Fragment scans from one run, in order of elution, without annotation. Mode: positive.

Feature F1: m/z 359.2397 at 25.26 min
strong (>30%): 359.237 341.128
medium (5-30%): 342.102 299.109 331.125 315.211 314.087 313.326 231.063 233.093 303.159
weak (<5%): 273.158 323.184 239.141 199.110 276.841 332.149 329.228

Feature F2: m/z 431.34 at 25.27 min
strong (>30%): 413.262
medium (5-30%): 414.005 363.063 371.351 385.234 387.047
weak (<5%): 271.273 390.164 412.722 315.155 403.189 394.870 353.126

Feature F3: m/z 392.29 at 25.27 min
strong (>30%): 374.210 148.968 375.118
medium (5-30%): 149.939 320.287 167.934 350.305 347.049 269.240 334.210 292.004 262.185 361.165 289.970 302.207 332.377 333.207 320.960

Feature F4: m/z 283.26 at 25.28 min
strong (>30%): 265.145
medium (5-30%): 247.194 266.070 238.191 251.252 198.894 239.114 255.152 233.278 237.120 256.268 185.135 267.096 193.193 209.936 191.182 242.224 145.181

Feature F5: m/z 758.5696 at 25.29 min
strong (>30%): 740.161 741.207 699.738 711.989
medium (5-30%): 560.611 723.250 640.155 713.913 641.224 643.055 676.274 450.354 495.068 722.101 690.038 425.908 676.787 649.754

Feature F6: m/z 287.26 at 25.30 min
strong (>30%): 269.116 245.151 270.127
medium (5-30%): 229.116 242.094 228.072 227.159 244.270 241.152 216.037 128.085 243.178 213.214 259.198 260.042 200.238 232.236 251.129

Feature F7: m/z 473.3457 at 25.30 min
strong (>30%): 413.273 431.177 455.185
medium (5-30%): 427.952 455.965 429.189 429.992 414.109 438.297 317.107 287.124 415.046
weak (<5%): 315.229 393.219 311.355 338.361 279.116 242.287

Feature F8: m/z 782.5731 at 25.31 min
strong (>30%): 764.979 403.450 655.316 407.320 709.074 327.148 737.171 264.982 747.538 373.410 711.566 459.264 485.966 432.046 741.418 453.520 732.656 715.804

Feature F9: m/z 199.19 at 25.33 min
strong (>30%): 181.076 82.875 99.958 97.932 167.100
medium (5-30%): 80.934 122.015 163.173 96.014 171.064 94.063 181.855 112.080 157.008 177.993 82.065 184.205 115.012

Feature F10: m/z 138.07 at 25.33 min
strong (>30%): 95.857 110.068
medium (5-30%): 97.017 120.137 121.097 55.900 95.019 68.988 123.163 80.959

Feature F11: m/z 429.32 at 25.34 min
strong (>30%): 411.236 369.010 383.177
medium (5-30%): 387.128 385.172 412.411 393.195 371.001 401.283 373.056 386.476 283.132 384.201 367.207 341.762 393.977 361.261 302.244

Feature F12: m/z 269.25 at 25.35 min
strong (>30%): 237.184 219.166
medium (5-30%): 251.188 213.015 149.064
weak (<5%): 199.113 195.031 233.170 163.172 227.106

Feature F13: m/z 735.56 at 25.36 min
strong (>30%): 707.325 387.323 690.699 703.640 708.341 607.526 393.306 673.446 717.027 535.070 591.330 616.222 357.234 573.084 650.853 436.284 471.156 571.153

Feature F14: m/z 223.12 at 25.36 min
strong (>30%): 205.132 177.053 162.986
medium (5-30%): 195.181 178.014 164.025 204.069 205.983 167.074 180.972 152.913 179.016 149.081 141.106 164.865 139.061
weak (<5%): 207.075 180.141

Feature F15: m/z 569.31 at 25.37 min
strong (>30%): 550.973 522.819 550.401 452.960 429.170 552.523 525.038 554.399 538.320
medium (5-30%): 483.860 316.267 520.425 331.309 249.216 508.738 371.141 392.102 306.098

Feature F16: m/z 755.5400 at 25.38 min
strong (>30%): 696.317
medium (5-30%): 695.400 572.314 737.176
weak (<5%): 653.742 401.422 447.355 686.886 590.770 645.647

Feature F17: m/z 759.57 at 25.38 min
strong (>30%): 590.225 552.209 668.824 367.144 690.855 307.944 628.228 741.180 674.117 666.521 713.224 575.097 718.049 413.224 369.069 572.266 643.975 558.475

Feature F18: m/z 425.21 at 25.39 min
strong (>30%): 365.112
medium (5-30%): 407.112 408.055 389.281 369.189 381.242 281.142 345.104
weak (<5%): 327.203 383.223 395.157 380.321 366.128 303.071 379.808 312.105 364.180

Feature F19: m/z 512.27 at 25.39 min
strong (>30%): 494.158 295.227 484.280
medium (5-30%): 495.145 441.497 438.361 343.365 440.925 451.318 464.927 415.446 243.283 482.395 470.099 329.174 444.338 339.284 444.999

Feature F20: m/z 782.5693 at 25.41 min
strong (>30%): 684.087 576.321 737.647 764.099 701.431 664.715 435.149 782.578 363.136 503.851 764.915 679.302 662.651 739.347 518.403 305.066
medium (5-30%): 570.398 410.896

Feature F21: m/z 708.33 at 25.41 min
strong (>30%): 490.408 662.134 648.148 626.402 689.489 634.719 420.502 608.330 276.335 584.243 691.414 405.199 491.172 680.838 673.539
medium (5-30%): 550.706 609.619 433.205

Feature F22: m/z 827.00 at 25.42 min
strong (>30%): 410.119 758.415 381.328 454.147 755.017 808.273 715.136 700.434 781.985 809.233 492.431 677.529 711.368 402.315 502.860 696.115
medium (5-30%): 716.372 393.791

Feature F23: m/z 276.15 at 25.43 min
strong (>30%): 258.175 216.109
medium (5-30%): 232.206 259.303 248.191 230.253 247.135 201.946 185.885 234.182 218.243 231.187 220.208 163.102 217.207 106.855 236.254 202.952

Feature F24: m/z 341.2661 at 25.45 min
strong (>30%): 323.143 174.130
medium (5-30%): 296.251 324.074 298.182 313.086 299.278 267.122 314.116 207.816 322.158 305.277 326.285 311.179 297.186 295.191 309.198 282.084

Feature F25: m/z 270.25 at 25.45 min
strong (>30%): 238.197 220.114
medium (5-30%): 252.183 253.060 228.115
weak (<5%): 226.160 219.194 224.079 214.059 255.166 229.143 185.950

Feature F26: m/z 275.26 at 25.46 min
strong (>30%): 106.968 257.034
medium (5-30%): 88.865 233.194 258.091 247.232 230.176 228.972 217.040 216.079 232.018 171.953 212.817 231.142 205.059 202.966 219.119 201.015

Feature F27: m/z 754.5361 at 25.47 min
strong (>30%): 695.293
medium (5-30%): 571.506
weak (<5%): 736.086

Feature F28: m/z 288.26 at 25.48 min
strong (>30%): 270.091 271.144
medium (5-30%): 228.187 229.143 243.135 244.051 260.138 232.051 188.177 218.182 214.998 242.129 230.272 216.073 175.973 199.994 212.145 219.930

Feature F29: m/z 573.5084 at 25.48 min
strong (>30%): 555.177 505.134 556.243
medium (5-30%): 529.211 530.285 527.107 537.736 286.885 453.185 489.119 483.909 498.239 469.565 541.424 421.415 386.052 538.249 503.137

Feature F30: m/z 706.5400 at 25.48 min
strong (>30%): 678.108 689.039 222.989 463.231 422.286 687.809 517.331 591.019 499.476 558.733 608.079 604.388 372.078 392.162 669.906 459.728 483.447 504.812

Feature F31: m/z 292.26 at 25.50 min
strong (>30%): 219.131
medium (5-30%): 274.076 275.077 246.164 248.092
weak (<5%): 233.085 250.050 247.005 231.988 206.228 277.287 234.243

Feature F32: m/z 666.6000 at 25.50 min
strong (>30%): 649.366 629.735 637.422 601.991 623.620
medium (5-30%): 647.950 541.233 621.242 577.149 473.211 538.868 603.250 599.679 609.380 424.459 595.213 648.687 245.966

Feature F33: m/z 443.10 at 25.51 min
strong (>30%): 425.287 424.153
medium (5-30%): 399.233 397.147 297.235 383.171 398.333 384.214 400.294 415.246 385.066 236.960 245.087 426.239 315.141 374.963 296.149 382.101

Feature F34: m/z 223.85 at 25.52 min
strong (>30%): 205.076 163.014 182.873 205.985 177.051
medium (5-30%): 163.962 182.075 165.101 178.017 207.078 178.984 195.106 180.961 209.016 153.007 168.139 151.075 180.108

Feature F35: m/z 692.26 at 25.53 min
strong (>30%): 673.370 674.306 564.346 320.965 467.372
medium (5-30%): 594.112 648.410 561.536 230.251 438.074 649.380 620.310 421.075 647.242 388.008 645.151 358.262 356.311

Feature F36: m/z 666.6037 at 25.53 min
strong (>30%): 649.104 609.992 605.283
medium (5-30%): 465.396 539.499 623.459 567.239 639.496 389.365 545.404 621.710 574.011 570.502 457.237 599.178 631.468 611.124 401.406

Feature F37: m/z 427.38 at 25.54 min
strong (>30%): 409.057 269.095 409.863
medium (5-30%): 311.135 301.227 383.275 368.951 251.040 384.183 339.153 359.043 381.147 412.351 391.209 368.153 373.264 287.117 315.169

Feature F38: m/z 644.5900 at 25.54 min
strong (>30%): 626.043 517.465 617.195 600.390 627.613 599.294 585.373 601.327 626.938
medium (5-30%): 542.854 524.370 628.478 286.188 480.496 623.895 625.472 609.139 608.462

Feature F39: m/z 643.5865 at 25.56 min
strong (>30%): 625.198 599.410 600.287 626.232
medium (5-30%): 391.007 325.127 569.368 598.528 601.145 616.023 564.160 580.938 313.003 379.272 548.047 336.213 488.298 507.024

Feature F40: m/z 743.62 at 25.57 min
strong (>30%): 725.311 726.347 381.269 702.644 536.066 419.311 457.213 711.004 605.175 515.143 569.500 375.170
medium (5-30%): 663.618 406.252 388.838 349.901 706.841 685.026

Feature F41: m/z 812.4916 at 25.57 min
strong (>30%): 754.540
medium (5-30%): 310.310 762.428 794.723 427.284 780.908 605.460 560.160 300.306 794.133 743.844 546.232 731.948 432.203 404.221
weak (<5%): 768.367 533.698 684.413

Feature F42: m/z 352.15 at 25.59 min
strong (>30%): 334.172 309.182 333.145
medium (5-30%): 335.183 292.088 308.190 292.961 324.240 222.148 307.291 315.373 280.321 291.134 306.047 240.049 310.157 290.078 282.109

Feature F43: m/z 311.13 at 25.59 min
strong (>30%): 142.856 293.085
medium (5-30%): 294.186 267.069 275.076
weak (<5%): 265.028 250.909 199.158

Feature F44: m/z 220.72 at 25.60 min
strong (>30%): 202.152 203.109 204.143 179.178 178.094
medium (5-30%): 162.042 192.012 160.101 177.135 175.897 193.205 161.097 121.162 205.110 163.969 175.122 190.212 163.076

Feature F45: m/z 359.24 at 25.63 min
strong (>30%): 341.163
medium (5-30%): 313.144 342.151 315.161 340.385 323.226 300.138 316.224 278.027 331.330 318.093 295.027 327.314 271.106 344.107 314.291 262.330 288.099

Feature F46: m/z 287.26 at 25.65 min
strong (>30%): 255.137 269.129
medium (5-30%): 270.086 237.233 227.290 241.146 258.982 245.168 244.125 229.096 219.166 228.098 242.915
weak (<5%): 260.221 242.103 216.106 215.270 213.178

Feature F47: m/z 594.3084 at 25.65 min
strong (>30%): 575.748 577.194 566.093 576.635 311.336
medium (5-30%): 509.049 550.314 496.149 385.415 403.349 531.182 585.180 547.715 503.231 548.498 537.365 441.349 522.406

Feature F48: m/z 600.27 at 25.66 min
strong (>30%): 311.117 311.980
medium (5-30%): 431.133 582.300
weak (<5%): 581.570 472.150 473.472 501.188 519.966 537.409

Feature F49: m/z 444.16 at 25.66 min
strong (>30%): 426.134 425.121 399.190 427.101 415.319 417.312
medium (5-30%): 400.319 407.353 365.050 397.283 177.964 403.063 357.215 385.447 317.067 370.112 351.245 398.405

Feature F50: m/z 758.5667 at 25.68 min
strong (>30%): 740.256 471.245 715.378 639.454 313.122 631.426 308.236
medium (5-30%): 566.035 586.494 570.419 365.120 698.646 683.741 712.291 468.236 599.253 562.899 699.733

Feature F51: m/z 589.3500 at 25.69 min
strong (>30%): 571.007 545.107 543.181 311.254 546.185
medium (5-30%): 542.497 572.536 553.148 460.455 383.284 328.004 479.460 450.032 502.386 561.495 462.351 386.106 531.215

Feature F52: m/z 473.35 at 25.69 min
strong (>30%): 413.305 431.273 455.153
medium (5-30%): 454.087 456.127 429.876 367.032 429.219 426.860
weak (<5%): 430.470 372.969 361.240 445.179 405.252 379.133 342.277 265.263 414.394

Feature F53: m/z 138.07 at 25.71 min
strong (>30%): 96.008 96.993 120.088 109.968
medium (5-30%): 82.107 68.090 110.989
weak (<5%): 54.947 80.954 123.041

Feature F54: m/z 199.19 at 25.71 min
strong (>30%): 181.078 83.046 182.003
medium (5-30%): 110.953 139.003 171.050 98.066 157.048 140.059 83.999 68.934 97.102 153.064 69.947 155.051 80.926 79.955 186.046

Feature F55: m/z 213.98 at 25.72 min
strong (>30%): 172.920 195.984 157.996
medium (5-30%): 197.095 172.102 186.022 154.109 185.005 88.004 199.086 156.932 168.066 138.960 195.095 184.055 178.219 171.037 138.169

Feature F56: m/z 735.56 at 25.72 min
strong (>30%): 607.334 543.381 717.286 689.312 692.258 358.220 405.031 469.096 678.889 643.074
medium (5-30%): 498.303 647.078 599.399 449.334 631.179 664.787 718.340 274.142

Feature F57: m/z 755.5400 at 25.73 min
strong (>30%): 696.388
medium (5-30%): 572.484 695.326 738.042
weak (<5%): 571.321 472.915 720.287 487.929 478.217

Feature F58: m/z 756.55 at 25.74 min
strong (>30%): 697.193
medium (5-30%): 573.406 738.205 688.818 726.095 640.341 379.289 712.380 696.552 427.429 756.546 455.171 710.092 433.408 692.254 446.439 738.896 695.548

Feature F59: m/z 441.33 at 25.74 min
strong (>30%): 423.239
medium (5-30%): 381.326 423.976 397.246 413.346 398.164 395.182 396.145 383.218 373.058 406.368 337.319 405.216 255.044 400.276 323.226 358.268 422.331

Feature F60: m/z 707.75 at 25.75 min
strong (>30%): 689.358 690.215 625.301 438.344 676.294 545.221 465.038
medium (5-30%): 459.307 617.650 580.377 507.243 589.430 518.236 679.311 596.329 417.335 648.678 317.202

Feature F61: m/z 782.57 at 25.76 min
strong (>30%): 764.268 738.959 403.278 751.047 724.388
medium (5-30%): 754.345 655.376 382.364 445.212 469.220 406.340 400.903 682.490 741.483 576.221 497.391 667.177 641.401

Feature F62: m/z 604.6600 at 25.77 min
strong (>30%): 586.279 545.480 559.079 444.291 587.160 311.185 562.702 561.573
medium (5-30%): 560.254 572.381 343.310 485.453 543.887 464.219 506.152 523.659 327.209 487.407

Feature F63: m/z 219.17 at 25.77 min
strong (>30%): 203.060
medium (5-30%): 201.079 177.056 191.125 202.087 160.099 175.028 174.120 190.120
weak (<5%): 177.959 135.104 149.000 137.175 192.075 189.169 161.092

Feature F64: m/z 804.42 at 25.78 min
strong (>30%): 752.300 745.009 562.100 762.415 786.080 722.351 760.541 462.565 686.271 617.466 728.099 469.976 366.322 532.404 758.296 768.061 704.599 621.809

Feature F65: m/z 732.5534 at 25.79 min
strong (>30%): 476.403 714.299 685.780 549.648 715.285 329.311
medium (5-30%): 652.399 496.574 422.215 470.816 688.340 616.308 382.143 439.245 435.065 686.507 399.319 266.930

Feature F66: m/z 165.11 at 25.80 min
strong (>30%): 147.995 123.991
medium (5-30%): 123.114 82.922 136.996 147.121 106.851
weak (<5%): 109.062 119.992 105.085 122.068

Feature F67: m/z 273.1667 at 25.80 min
strong (>30%): 255.085 241.266 256.145 231.122
medium (5-30%): 213.995 228.118 245.255 229.126 199.000 213.158 263.744 227.258 230.060 162.108 215.161 185.051 186.105 254.187

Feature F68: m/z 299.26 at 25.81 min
strong (>30%): 281.086 281.986
medium (5-30%): 271.159 257.136 254.171 240.112 255.029 258.130 253.163 267.225 239.211 243.103 263.171 256.213 195.970 225.277 219.172 289.885

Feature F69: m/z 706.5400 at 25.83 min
strong (>30%): 669.945 689.122 678.101 375.125 575.076 627.087 561.344 662.957 688.141 306.134 664.532 367.098 482.919 626.093 495.278 320.303 480.341 665.367

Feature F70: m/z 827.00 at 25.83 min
strong (>30%): 781.126 518.185 478.756 808.778 790.603 707.606 808.265 796.301 310.232
medium (5-30%): 647.080 794.383 605.170 445.080 609.057 415.387 711.181 555.228 623.003

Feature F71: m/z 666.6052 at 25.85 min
strong (>30%): 648.418 629.700 649.101 479.196 638.480 538.138 631.089 620.080 444.102
medium (5-30%): 586.848 554.313 563.203 587.484 398.461 373.070 359.069 602.107 603.263

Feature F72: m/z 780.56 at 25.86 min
strong (>30%): 762.290 736.365
medium (5-30%): 487.779 528.310 597.522 468.270 566.049 347.981 736.966 744.641 533.497 697.433 656.316 662.527 543.327 711.228 429.410 664.837

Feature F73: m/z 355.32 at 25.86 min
strong (>30%): 314.182 313.215 337.163
medium (5-30%): 330.941 338.138 332.165 295.078 296.256 327.239 311.319 297.082 286.997 281.211 309.234 277.146 310.320 269.029 270.186

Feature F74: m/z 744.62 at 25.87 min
strong (>30%): 726.232 603.605
medium (5-30%): 663.068 346.280 698.361 599.530 686.243 662.032 628.301 446.194 235.210 569.934 657.164 616.405 353.179 727.488 675.813 394.950

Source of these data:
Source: Spheciospongia vesparium
Acquired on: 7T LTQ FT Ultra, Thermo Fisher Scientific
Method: reverse phase LC, positive ESI, FT-ICR
Treatment: exhalent seawater
Setting: near-shore hard bottom reef
Material: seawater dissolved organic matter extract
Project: MetaboLights MTBLS281 - GNPS Sponge exhalent seawater contains a unique chemical profile of dissolved organic matter
